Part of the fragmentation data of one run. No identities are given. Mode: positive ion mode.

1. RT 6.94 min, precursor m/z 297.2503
M/Z         Rel. Int. %
67.0567     7
79.0573     6
81.0720     29
91.0569     7
93.0726     11
95.0882     35
107.0878    17
109.1043    23
119.0892    9
121.1041    12
127.1157    6
135.1212    17
149.1370    8
151.1166    6
155.1468    24
169.1270    100
170.1305    9
245.0757    9

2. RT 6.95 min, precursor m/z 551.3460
M/Z         Rel. Int. %
89.0616     4
121.0678    3
133.0891    6
144.0810    2
165.0946    1
177.1165    4
247.2122    4
257.1725    2
291.2397    2
407.2157    3
451.2424    2
495.2685    1
548.3383    5
548.3783    4
548.8374    3
549.3542    7
549.3857    6
551.3459    100

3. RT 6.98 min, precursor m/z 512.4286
M/Z         Rel. Int. %
85.1028     18
89.0620     70
109.1055    16
123.1220    11
125.0989    13
133.0888    97
169.1997    10
177.1163    56
211.1004    14
221.1471    11
227.1372    13
327.2118    26
339.2990    16
449.2294    11
495.4044    32
496.4076    11
509.3571    100
510.3573    50

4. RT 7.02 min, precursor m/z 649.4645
M/Z         Rel. Int. %
89.0603     1
103.0407    2
133.0901    1
177.1159    1
247.2121    1
291.2385    2
319.2332    1
337.1133    1
369.1818    1
371.1882    1
646.4089    7
646.9100    5
647.4160    6
647.9094    1
649.4649    100

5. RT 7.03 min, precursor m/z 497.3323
M/Z         Rel. Int. %
85.1037     2
89.0621     6
98.9869     5
109.1037    2
133.0904    4
155.0146    18
177.1166    3
221.1514    1
229.0527    1
241.2234    8
242.2259    2
431.2579    1
449.2700    5
477.3085    2
494.3242    7
494.8247    3
495.3266    7
497.3328    100

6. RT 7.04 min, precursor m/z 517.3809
M/Z         Rel. Int. %
85.1033     1
89.0628     2
133.0895    3
144.0817    1
177.1174    1
289.1698    1
515.3311    2
515.3807    3
517.3848    100

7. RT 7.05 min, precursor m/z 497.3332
M/Z         Rel. Int. %
85.1022     1
89.0617     4
95.0882     2
98.9860     3
109.1041    1
133.0895    6
155.0150    12
165.0940    3
177.1167    3
221.1469    1
241.2232    6
289.1711    1
333.1973    1
481.3415    1
494.3238    5
494.8257    4
495.3351    4
497.3334    100

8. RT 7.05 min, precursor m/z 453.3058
M/Z         Rel. Int. %
89.0622     5
109.1040    4
119.0883    5
121.1044    5
133.0895    7
133.1029    6
147.1209    5
159.1206    4
163.1520    12
177.1684    4
189.1690    13
201.1695    10
203.1859    11
241.2216    8
450.2956    16
450.8007    9
451.3138    6
453.3058    100

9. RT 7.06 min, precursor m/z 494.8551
M/Z         Rel. Int. %
85.1046     16
89.0623     71
98.9863     30
109.1038    18
117.0945    15
133.0900    88
144.0794    21
155.0144    100
165.0944    63
166.0967    24
173.0255    14
177.1173    50
221.1452    15
241.2227    77
333.1910    14
492.3531    16
493.2524    14
493.3246    35

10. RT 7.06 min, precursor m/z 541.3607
M/Z         Rel. Int. %
85.1034     1
89.0620     4
133.0896    5
144.0805    2
163.1158    1
166.0963    1
177.1167    3
221.1463    1
227.1362    1
241.2227    6
242.2257    1
289.1678    1
333.1966    1
375.2088    1
538.3537    5
538.8532    2
539.3690    3
541.3610    100

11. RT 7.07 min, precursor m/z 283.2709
M/Z         Rel. Int. %
69.0725     40
81.0724     59
83.0876     70
93.0724     78
95.0883     71
97.0674     65
97.1035     66
107.0884    85
109.1041    43
111.0838    31
121.1040    83
125.0988    33
135.1202    100
139.1158    30
149.1361    79
153.1326    27
163.1529    38
177.1690    35

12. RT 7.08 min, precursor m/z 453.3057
M/Z         Rel. Int. %
89.0622     6
95.0880     2
107.0886    2
133.0903    8
151.0790    6
152.0818    2
163.1513    2
177.1192    4
189.1694    2
191.1095    3
192.1159    2
201.1674    2
241.2219    7
275.1190    3
450.2957    15
450.8008    10
451.3085    5
453.3050    100

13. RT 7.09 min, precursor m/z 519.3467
M/Z         Rel. Int. %
89.0619     3
133.0894    5
177.1167    3
516.3367    5
516.8394    3
517.3840    61
519.3464    100

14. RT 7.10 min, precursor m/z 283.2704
M/Z         Rel. Int. %
69.0721     33
79.0562     27
81.0725     53
83.0879     72
93.0724     64
95.0879     73
97.0674     52
97.1038     65
107.0879    78
109.1039    49
111.0831    26
121.1045    81
125.0987    24
135.1200    100
139.1152    37
149.1366    67
153.1316    26
163.1525    41

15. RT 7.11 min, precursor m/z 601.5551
M/Z         Rel. Int. %
125.0993    9
135.1204    13
139.1151    13
149.1364    10
153.1317    14
163.1519    11
167.1479    13
181.1638    12
185.1589    11
233.0844    27
247.2483    42
248.2525    10
265.2597    79
266.2628    17
283.2706    100
284.2731    20
381.1039    31
479.1795    20

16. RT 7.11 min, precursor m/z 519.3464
M/Z         Rel. Int. %
89.0617     3
133.0895    4
144.0809    2
166.0955    1
177.1174    3
221.1438    1
289.1692    2
333.1970    1
516.3371    5
516.8389    3
517.3845    24
519.3463    100

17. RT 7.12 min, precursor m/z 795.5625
M/Z         Rel. Int. %
133.0892    1
793.5459    1
795.5630    100

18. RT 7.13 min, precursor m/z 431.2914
M/Z         Rel. Int. %
89.0620     9
133.0897    14
151.0800    5
161.1360    5
271.2119    13
277.1047    4
428.2832    32
428.7843    26
429.3301    99
431.2913    100

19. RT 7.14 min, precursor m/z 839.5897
M/Z         Rel. Int. %
89.0622     1
133.0893    1
177.1162    1
835.6360    1
836.6418    1
837.5717    1
839.5902    100

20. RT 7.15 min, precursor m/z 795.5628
M/Z         Rel. Int. %
133.0893    1
793.5447    1
795.5632    100

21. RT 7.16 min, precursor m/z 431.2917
M/Z         Rel. Int. %
89.0618     5
133.0886    6
428.2823    19
428.7825    13
429.3294    100
431.2928    43

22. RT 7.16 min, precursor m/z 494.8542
M/Z         Rel. Int. %
71.0880     13
85.1036     14
89.0620     67
95.0875     11
98.9866     25
103.0406    11
131.0748    11
133.0893    100
144.0810    28
155.0140    50
177.1181    41
241.2233    16
289.1716    11
331.1841    10
333.1939    19
375.2090    16
419.2333    11
493.3268    12

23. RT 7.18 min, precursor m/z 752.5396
M/Z         Rel. Int. %
751.5370    100
752.5403    34

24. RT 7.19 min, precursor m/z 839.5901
M/Z         Rel. Int. %
89.0622     1
133.0895    1
177.1168    1
395.2659    1
465.3331    1
466.3404    1
835.6392    1
836.6427    1
837.5726    1
839.5912    100

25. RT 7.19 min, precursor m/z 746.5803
M/Z         Rel. Int. %
85.1034     10
89.0623     38
117.0938    11
127.1518    8
133.0894    85
134.0932    8
177.1167    55
221.1440    16
309.2663    29
315.2970    10
337.2608    16
355.2727    100
356.2752    25
373.2836    46
374.2868    10
729.5529    24
730.5582    11
746.5818    57

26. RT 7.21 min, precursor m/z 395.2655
M/Z         Rel. Int. %
71.0897     1
85.1027     1
89.0622     2
133.0901    2
135.1176    1
137.0634    1
151.0989    1
177.1179    1
195.1278    2
309.2866    3
355.2325    1
356.2791    1
392.2899    1
392.3324    1
393.2975    1
393.3907    1
395.2659    100

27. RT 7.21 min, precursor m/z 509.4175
M/Z         Rel. Int. %
71.0871     9
85.1038     21
89.0623     64
104.1100    6
133.0899    100
134.0934    6
177.1173    38
184.0794    7
195.1287    6
239.1572    7
283.1831    10
289.1696    10
327.2115    11
333.1984    13
375.2071    7
377.2240    6
465.2261    6
507.3436    22

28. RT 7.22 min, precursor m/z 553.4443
M/Z         Rel. Int. %
71.0869     8
85.1037     20
89.0623     71
99.1197     8
113.1358    8
117.0943    4
133.0897    100
134.0925    7
177.1165    42
221.1438    6
283.1860    4
289.1695    5
327.2097    7
333.1971    8
371.2374    8
550.3791    4
551.3693    16

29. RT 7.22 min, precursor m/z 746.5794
M/Z         Rel. Int. %
89.0622     26
117.0943    6
133.0893    62
177.1169    32
183.2158    7
221.1445    8
271.2711    6
309.2661    37
310.2693    8
315.2972    6
337.2607    17
355.2724    100
356.2758    23
373.2832    41
374.2869    11
729.5547    16
730.5573    8
746.5814    37

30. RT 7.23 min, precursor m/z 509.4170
M/Z         Rel. Int. %
71.0878     14
85.1032     25
89.0622     91
104.1103    8
111.1204    7
117.0939    8
133.0894    100
134.0932    9
144.0804    7
177.1165    42
184.0784    8
283.1859    8
289.1700    10
327.2105    12
333.1974    14
375.2047    6
377.2263    10
507.3429    15

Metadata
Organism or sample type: Homo sapiens
Instrument: impact
Run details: clinical group: healthy; extract: methanol-water (1:1); method: C18 reverse phase, positive ESI, Bruker Maxis Impact; material: feces
Dataset: SEED Grants - - Fecal
Keywords: GNPS, SEED Grants, Metabolomics, Fecal
